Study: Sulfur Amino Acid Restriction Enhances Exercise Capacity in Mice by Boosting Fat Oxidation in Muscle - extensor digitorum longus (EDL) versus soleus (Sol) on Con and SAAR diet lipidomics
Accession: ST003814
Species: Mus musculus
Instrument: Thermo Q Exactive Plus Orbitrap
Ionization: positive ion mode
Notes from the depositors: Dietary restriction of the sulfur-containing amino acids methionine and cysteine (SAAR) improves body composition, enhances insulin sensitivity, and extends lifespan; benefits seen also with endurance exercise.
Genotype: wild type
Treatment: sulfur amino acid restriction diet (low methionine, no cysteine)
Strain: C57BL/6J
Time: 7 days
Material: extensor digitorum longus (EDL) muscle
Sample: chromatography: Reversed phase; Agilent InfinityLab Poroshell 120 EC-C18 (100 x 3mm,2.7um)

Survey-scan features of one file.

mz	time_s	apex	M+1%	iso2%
715.547	1107	6.7e4	-	-
918.811	1107	6.0e4	-	-
418.279	1108	8.8e4	-	-
850.787	1108	7.2e4	-	-
612.557	1108	6.6e4	-	-
736.767	1108	6.4e4	-	-
874.311	1108	5.4e4	-	-
931.917	1110	1.7e5	64	-
750.660	1110	1.4e5	-	-
441.154	1110	7.7e4	-	-
437.446	1110	6.7e4	-	-
828.650	1111	1.1e5	-	-
420.246	1111	1.0e5	-	-
752.074	1111	9.3e4	-	-
383.330	1111	6.7e4	-	-
534.364	1111	6.4e4	-	-
560.395	1111	6.4e4	-	-
712.644	1112	3.5e5	-	-
918.921	1112	1.6e5	79	-
505.498	1112	1.5e5	-	-
522.524	1112	1.4e5	-	-
502.337	1112	7.2e4	-	-
860.666	1114	8.4e4	-	-
256.263	1114	8.3e4	-	-
739.575	1114	7.7e4	-	-
951.884	1115	3.1e5	83	-
823.506	1115	1.4e5	62	-
490.228	1115	9.0e4	-	-
572.540	1115	8.9e4	-	-
430.258	1115	6.3e4	-	-
694.720	1115	6.0e4	-	-
897.753	1117	2.1e5	-	-
877.682	1117	1.9e5	-	-
853.681	1117	1.3e5	-	-
698.666	1117	1.2e5	-	-
641.479	1117	9.5e4	-	-
814.690	1119	1.8e5	61	-
612.592	1119	1.5e5	-	-
749.831	1119	1.2e5	-	-
272.185	1119	8.5e4	-	-
710.025	1119	8.1e4	-	-
776.678	1119	7.8e4	-	-
614.275	1119	7.1e4	-	-
944.937	1119	6.9e4	-	-
311.313	1119	6.7e4	-	-
586.540	1119	5.6e4	-	-
548.540	1121	1.5e5	-	-
493.498	1121	1.0e5	-	-
792.708	1121	7.5e4	-	-
476.285	1121	6.9e4	-	-
847.562	1122	1.5e5	-	-
371.315	1122	8.8e4	-	-
438.227	1122	8.2e4	-	-
892.760	1122	8.0e4	-	-
528.410	1122	6.8e4	-	-
748.827	1124	2.1e5	-	-
846.753	1124	1.5e5	-	-
726.660	1124	1.2e5	-	-
490.316	1125	1.0e5	-	-
750.076	1125	8.4e4	-	-
327.201	1125	7.7e4	-	-
421.222	1125	7.5e4	-	-
728.587	1126	1.0e5	-	-
648.523	1126	9.9e4	-	-
727.579	1126	9.7e4	-	-
792.736	1126	9.5e4	-	-
658.510	1126	9.1e4	-	-
585.241	1126	7.7e4	-	-
712.679	1126	7.6e4	-	-
782.697	1126	7.3e4	-	-
529.439	1126	7.2e4	-	-
752.676	1128	3.3e5	55	-
842.476	1128	2.7e5	40	-
840.519	1128	2.2e5	-	-
860.769	1128	1.2e5	-	-
722.505	1128	1.1e5	-	-
804.718	1128	1.0e5	-	-
280.162	1128	9.5e4	-	-
664.644	1128	9.0e4	-	-
546.363	1128	8.4e4	-	-
620.519	1128	8.2e4	-	-
835.758	1128	7.8e4	-	-
616.462	1128	6.8e4	-	-
341.174	1129	1.1e5	-	-
536.540	1129	1.1e5	-	-
671.343	1129	9.0e4	-	-
806.724	1129	6.5e4	-	-
840.707	1131	1.8e5	71	-
906.921	1131	1.2e5	84	-
873.772	1131	1.2e5	-	-
446.290	1131	9.7e4	-	-
596.509	1131	7.9e4	-	-
679.635	1132	9.5e4	-	-
453.224	1132	9.2e4	-	-
440.358	1132	9.1e4	-	-
464.321	1132	7.7e4	-	-
590.390	1132	7.2e4	-	-
625.576	1132	6.5e4	-	-
574.556	1133	9.7e4	-	-
655.494	1133	9.4e4	-	-
762.842	1135	3.1e5	61	-
886.785	1135	1.6e5	-	-
399.357	1135	8.5e4	-	-
790.589	1135	7.8e4	-	-
504.316	1135	7.7e4	-	-
944.791	1135	6.4e4	-	-
899.789	1136	1.2e5	-	-
445.223	1136	1.1e5	-	-
848.667	1136	9.8e4	-	-
478.301	1136	9.7e4	-	-
702.401	1136	8.7e4	-	-
740.705	1136	8.2e4	-	-
600.468	1136	6.8e4	-	-
723.510	1136	6.5e4	-	-
932.937	1138	1.1e5	83	-
810.755	1138	1.0e5	-	-
640.535	1138	8.8e4	-	-
710.025	1138	6.5e4	-	-
507.513	1139	1.4e5	-	-
524.540	1139	1.0e5	-	-
678.254	1139	9.9e4	-	-
688.984	1139	9.6e4	-	-
699.361	1139	9.3e4	-	-
731.657	1139	8.8e4	-	-
450.306	1139	8.6e4	-	-
767.583	1139	8.4e4	-	-
403.211	1139	8.4e4	-	-
516.353	1139	8.0e4	-	-
650.664	1139	6.3e4	-	-
970.807	1140	2.9e5	62	-
851.537	1140	1.3e5	-	-
823.757	1140	9.5e4	-	-
589.948	1140	7.8e4	-	-
560.394	1140	7.6e4	-	-
444.331	1140	7.6e4	-	-
779.593	1140	7.4e4	-	-
777.861	1140	7.2e4	-	-
750.076	1140	7.1e4	-	-
816.639	1142	8.8e4	-	-
772.614	1142	8.0e4	-	-
675.677	1142	7.1e4	-	-
768.783	1142	6.9e4	-	-
752.538	1142	6.8e4	-	-
708.027	1142	6.8e4	-	-
735.435	1142	6.1e4	-	-
924.801	1143	1.5e5	65	-
906.920	1143	8.4e4	-	-
694.719	1143	7.0e4	-	-
866.722	1145	3.5e5	54	-
533.529	1145	3.4e5	38	-
804.705	1145	3.0e5	51	-
912.801	1145	1.2e5	-	-
920.791	1145	1.0e5	-	-
518.369	1145	8.8e4	-	-
660.352	1145	7.8e4	-	-
263.237	1145	7.2e4	-	-
620.519	1145	7.0e4	-	-
830.722	1146	3.3e5	56	-
837.772	1146	1.1e5	-	-
860.666	1146	8.4e4	-	-
576.374	1146	7.8e4	-	-
252.167	1146	6.5e4	-	-
862.785	1147	3.4e5	65	-
776.857	1147	1.2e5	-	-
369.351	1147	1.2e5	-	-
521.529	1147	1.2e5	-	-
311.313	1147	8.3e4	-	-
490.301	1147	7.0e4	-	-
584.473	1147	6.8e4	-	-
946.807	1149	3.3e5	60	-
576.571	1149	2.2e5	42	-
950.817	1149	2.1e5	61	-
462.265	1149	1.6e5	-	-
412.188	1149	1.1e5	-	-
918.811	1149	8.9e4	-	-
942.754	1149	7.9e4	-	-
406.279	1149	7.3e4	-	-
547.472	1150	1.2e5	-	-
938.817	1150	1.2e5	66	-
904.824	1150	8.9e4	-	-
559.545	1150	6.8e4	-	-
698.649	1150	6.5e4	-	-
434.274	1150	6.1e4	-	-
823.678	1152	2.7e5	51	-
856.738	1152	2.2e5	66	-
894.587	1152	1.3e5	-	-
691.979	1152	1.0e5	-	-
518.332	1152	8.8e4	-	-
538.555	1152	8.3e4	-	-
334.186	1152	8.3e4	-	-
977.779	1153	1.1e5	-	-
870.508	1153	1.0e5	-	-
699.361	1153	9.2e4	-	-
947.631	1154	2.4e5	53	-
976.832	1154	1.6e5	72	-
709.681	1154	1.1e5	-	-
596.509	1154	9.9e4	-	-
732.688	1154	8.6e4	-	-
473.377	1154	8.0e4	-	-
564.571	1156	1.9e5	-	-
